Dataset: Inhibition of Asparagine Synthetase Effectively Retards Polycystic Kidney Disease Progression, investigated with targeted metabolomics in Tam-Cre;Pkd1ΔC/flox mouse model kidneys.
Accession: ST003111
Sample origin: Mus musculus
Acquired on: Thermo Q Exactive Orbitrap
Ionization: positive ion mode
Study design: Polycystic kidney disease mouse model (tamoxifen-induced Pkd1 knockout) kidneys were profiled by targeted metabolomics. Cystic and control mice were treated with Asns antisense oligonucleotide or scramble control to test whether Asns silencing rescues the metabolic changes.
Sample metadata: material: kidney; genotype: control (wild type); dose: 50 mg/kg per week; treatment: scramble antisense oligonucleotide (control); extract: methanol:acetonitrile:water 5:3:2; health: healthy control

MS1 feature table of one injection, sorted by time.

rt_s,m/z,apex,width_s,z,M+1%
180,369.297,2.6e5,4,1,22
180,76.039,1.8e5,5,-,-
180,200.093,1.4e5,2,-,-
181,584.473,3.5e5,2,1,33
181,641.195,1.5e5,8,-,-
181,330.246,5.0e5,2,1,20
181,182.985,5.0e5,6,-,-
181,540.447,4.5e5,2,1,32
181,151.098,2.2e5,2,-,-
182,640.195,3.3e5,9,-,-
182,497.424,1.4e5,2,-,-
182,642.192,9.9e4,7,-,-
183,501.376,1.2e5,2,1,24
183,612.426,9.2e4,2,3,82
183,354.337,8.9e4,2,-,-
184,110.020,2.2e6,4,-,-
184,452.395,6.4e5,2,1,24
184,457.350,2.3e5,2,-,-
184,226.180,1.6e5,2,-,-
184,806.062,1.0e5,12,-,-
184,101.071,9.2e5,3,1,4
184,408.368,5.3e5,2,1,21
184,356.262,3.6e5,2,1,22
184,174.128,2.6e5,84,1,16
184,413.324,2.4e5,2,-,-
184,391.342,1.4e5,2,-,-
184,597.751,1.0e5,2,3,81
184,144.982,1.3e6,7,-,-
184,104.107,1.0e5,2,-,-
185,583.076,1.1e5,2,3,96
185,568.400,1.2e5,2,3,64
185,621.098,7.9e4,2,3,100
186,110.020,1.9e6,4,-,-
186,364.342,3.5e5,2,-,-
186,347.316,1.6e5,3,1,25
186,566.176,3.8e5,4,1,39
186,369.298,2.2e5,3,1,24
186,549.149,1.3e5,4,1,40
186,804.552,1.1e6,2,-,-
186,814.573,8.2e5,2,1,54
